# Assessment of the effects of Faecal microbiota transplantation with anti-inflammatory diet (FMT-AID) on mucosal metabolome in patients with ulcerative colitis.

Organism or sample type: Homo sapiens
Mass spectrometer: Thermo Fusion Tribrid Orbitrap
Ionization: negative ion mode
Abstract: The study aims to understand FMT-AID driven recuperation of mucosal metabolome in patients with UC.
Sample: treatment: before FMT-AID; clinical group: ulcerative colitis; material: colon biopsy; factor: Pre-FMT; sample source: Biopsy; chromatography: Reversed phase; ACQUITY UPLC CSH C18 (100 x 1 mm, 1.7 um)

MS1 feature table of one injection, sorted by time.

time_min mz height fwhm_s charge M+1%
8.93 541.266 1.5e4 9 - -
8.93 232.915 1.5e4 48 - -
8.93 260.902 1.2e4 80 - -
8.93 213.964 9.1e3 48 - -
8.96 407.208 5.3e4 7 - -
8.96 240.051 3.2e4 12 - -
8.96 329.191 2.9e4 7 - -
8.96 259.182 2.5e4 12 - -
8.96 291.172 2.2e4 7 - -
8.96 381.203 2.1e4 11 - -
8.96 396.891 1.8e4 50 - -
8.96 339.181 1.7e4 7 - -
8.96 302.198 1.5e4 11 - -
8.96 109.029 1.1e4 213 - -
8.96 411.239 1.0e4 16 - -
8.96 345.228 9.8e3 9 - -
8.96 218.963 9.2e3 27 - -
8.96 317.067 8.4e3 14 - -
8.96 176.952 8.2e3 41 - -
8.96 303.172 8.0e3 7 - -
8.96 116.942 7.5e3 7 - -
8.96 100.944 7.0e3 12 - -
8.99 299.031 9.8e4 30 1 14
8.99 159.103 9.2e4 11 - -
8.99 154.990 5.5e4 7 - -
8.99 316.213 2.6e4 12 - -
8.99 156.987 2.1e4 7 - -
8.99 104.954 2.0e4 53 - -
8.99 365.197 1.7e4 14 - -
8.99 183.030 1.6e4 107 - -
8.99 344.157 1.3e4 30 - -
8.99 320.886 1.3e4 50 - -
8.99 385.133 1.3e4 37 - -
8.99 287.612 1.2e4 37 - -
8.99 112.988 1.2e4 34 - -
8.99 255.160 1.1e4 16 - -
8.99 116.931 9.1e3 41 - -
8.99 172.958 8.8e3 43 - -
9.02 367.159 5.6e4 53 - -
9.02 287.150 3.0e4 9 - -
9.02 225.113 2.4e4 25 - -
9.02 257.049 2.0e4 61 - -
9.02 508.877 1.5e4 43 - -
9.02 195.051 1.4e4 112 - -
9.02 130.929 1.4e4 21 - -
9.02 330.899 1.3e4 44 - -
9.02 390.875 1.3e4 46 - -
9.02 160.977 1.2e4 59 - -
9.02 445.190 9.9e3 46 - -
9.02 384.149 9.3e3 25 - -
9.02 224.020 8.3e3 11 - -
9.02 277.145 8.0e3 32 - -
9.02 115.934 6.9e3 12 - -
9.05 272.187 9.8e4 7 - -
9.05 316.948 8.1e4 48 - -
9.05 483.234 6.7e4 7 - -
9.05 140.986 6.2e4 208 - -
9.05 253.108 6.1e4 11 - -
9.05 395.183 5.8e4 7 - -
9.05 353.161 4.1e4 7 - -
9.05 209.082 3.7e4 9 - -
9.05 384.936 3.2e4 44 - -
9.05 113.989 3.2e4 413 - -
9.05 213.015 2.0e4 52 - -
9.05 238.932 1.6e4 48 - -
9.05 243.947 1.3e4 53 - -
9.05 582.881 1.0e4 39 - -
9.05 526.248 9.5e3 27 - -
9.05 520.910 8.9e3 32 - -
9.08 258.916 3.0e4 96 - -
9.08 283.155 1.9e4 18 - -
9.08 469.246 1.8e4 7 - -
9.08 180.900 1.1e4 50 - -
9.08 148.939 1.1e4 78 - -
9.08 273.008 1.0e4 71 - -
9.08 145.942 9.9e3 59 - -
9.08 112.972 9.3e3 41 - -
9.11 640.291 3.4e4 11 - -
9.11 246.075 2.3e4 69 - -
9.11 393.172 1.6e4 18 - -
9.11 197.020 1.6e4 12 - -
9.11 569.316 8.2e3 9 - -
9.11 100.926 7.8e3 7 - -
9.11 104.929 7.4e3 7 - -
9.14 169.087 7.9e4 16 - -
9.14 193.992 2.4e4 61 - -
9.14 475.198 2.2e4 7 - -
9.14 235.098 2.1e4 12 - -
9.14 401.201 1.8e4 52 - -
9.14 143.071 1.6e4 123 - -
9.14 309.175 1.5e4 37 - -
9.14 152.083 1.3e4 322 - -
9.14 343.213 1.3e4 43 - -
9.14 365.141 9.1e3 16 - -
9.17 431.171 7.2e4 5 - -
9.17 325.166 6.8e4 11 1 18
9.17 289.070 2.1e4 7 - -
9.17 255.073 2.1e4 7 - -
9.17 299.919 1.5e4 53 - -
9.17 267.088 1.5e4 27 - -
9.17 183.103 1.4e4 32 - -
9.17 427.180 1.3e4 43 - -
9.17 224.057 1.3e4 7 - -
9.17 553.285 1.0e4 20 - -
9.20 429.213 7.9e4 7 - -
9.20 237.114 6.2e4 7 - -
9.20 225.150 4.7e4 7 - -
9.20 90.994 4.0e4 43 - -
9.20 371.244 3.6e4 11 - -
9.20 417.189 2.2e4 7 - -
9.20 291.160 1.9e4 7 - -
9.20 211.134 1.8e4 14 - -
9.20 383.208 1.8e4 11 - -
9.20 257.140 1.4e4 55 - -
9.20 232.932 1.2e4 59 - -
9.20 159.947 1.2e4 23 - -
9.20 525.290 1.1e4 27 - -
9.23 289.106 5.9e4 5 - -
9.23 241.145 5.2e4 12 - -
9.23 357.093 4.0e4 5 - -
9.23 415.270 2.8e4 7 - -
9.23 625.262 2.6e4 12 - -
9.23 459.009 2.4e4 7 - -
9.23 199.134 2.0e4 9 - -
9.23 502.014 1.6e4 9 - -
9.23 297.171 1.4e4 14 - -
9.23 162.982 1.4e4 187 - -
9.23 218.972 1.3e4 55 - -
9.23 509.258 1.1e4 29 - -
9.23 529.285 8.0e3 7 - -
9.26 278.153 6.4e4 7 - -
9.26 227.129 6.2e4 12 - -
9.26 154.974 3.2e4 121 - -
9.26 221.118 1.8e4 16 - -
9.26 203.129 1.4e4 21 - -
9.26 257.176 1.0e4 20 - -
9.26 171.947 9.0e3 7 - -
9.26 269.176 9.0e3 12 - -
9.29 380.221 1.1e5 7 - -
9.29 437.216 6.3e4 11 - -
9.29 272.187 6.1e4 11 - -
9.29 173.926 5.5e4 23 - -
9.29 431.229 5.0e4 7 - -
9.29 294.184 3.9e4 7 - -
9.29 129.936 3.8e4 25 - -
9.29 411.239 3.5e4 11 - -
9.29 345.229 2.2e4 12 - -
9.29 271.155 2.2e4 16 - -
9.29 297.135 2.1e4 9 - -
9.29 279.124 1.9e4 12 - -
9.29 204.957 1.8e4 144 - -
9.29 301.166 1.5e4 11 - -
9.29 174.002 1.1e4 55 - -
9.32 286.203 1.2e5 7 - -
9.32 209.155 7.5e4 7 - -
9.32 91.013 4.2e4 27 - -
9.32 451.231 2.5e4 9 - -
9.32 429.250 1.5e4 11 - -
9.32 299.187 1.1e4 7 - -
9.32 101.941 1.1e4 14 - -
9.32 557.316 1.1e4 18 - -
9.32 280.104 1.0e4 105 - -
9.32 103.004 1.0e4 23 - -
9.32 142.929 1.0e4 21 - -
9.35 646.189 1.2e5 7 1 40
9.35 177.092 4.1e4 9 - -
9.35 728.156 2.9e4 7 - -
9.35 632.173 2.7e4 7 - -
9.35 405.205 1.8e4 16 - -
9.35 331.249 1.3e4 14 - -
9.35 130.929 1.2e4 20 - -
9.35 133.014 9.4e3 11 - -
9.38 173.118 9.9e4 9 - -
9.38 487.193 7.0e4 9 - -
9.38 481.176 7.0e4 7 - -
9.38 233.118 5.8e4 11 - -
9.38 658.173 4.3e4 7 - -
9.38 436.195 3.9e4 7 - -
9.38 682.150 3.5e4 7 - -
9.38 209.082 3.4e4 7 - -
9.38 189.128 3.1e4 11 - -
9.38 449.150 2.7e4 11 - -
9.38 238.072 2.0e4 11 - -
9.38 473.239 1.9e4 13 - -
9.38 255.160 1.3e4 9 - -
9.38 100.935 7.7e3 12 - -
9.41 453.286 8.7e4 5 - -
9.41 293.180 7.6e4 30 - -
9.41 407.280 5.1e4 7 - -
9.41 389.210 3.3e4 7 - -
9.41 335.223 2.9e4 7 - -
9.41 247.170 1.7e4 12 - -
9.41 393.228 1.1e4 11 - -
9.44 429.213 1.1e5 7 - -
9.44 421.221 6.3e4 7 - -
9.44 241.145 6.0e4 9 - -
9.44 499.164 3.0e4 7 - -
9.44 195.103 2.2e4 14 - -
9.44 267.160 2.1e4 11 - -
9.44 307.155 1.8e4 7 - -
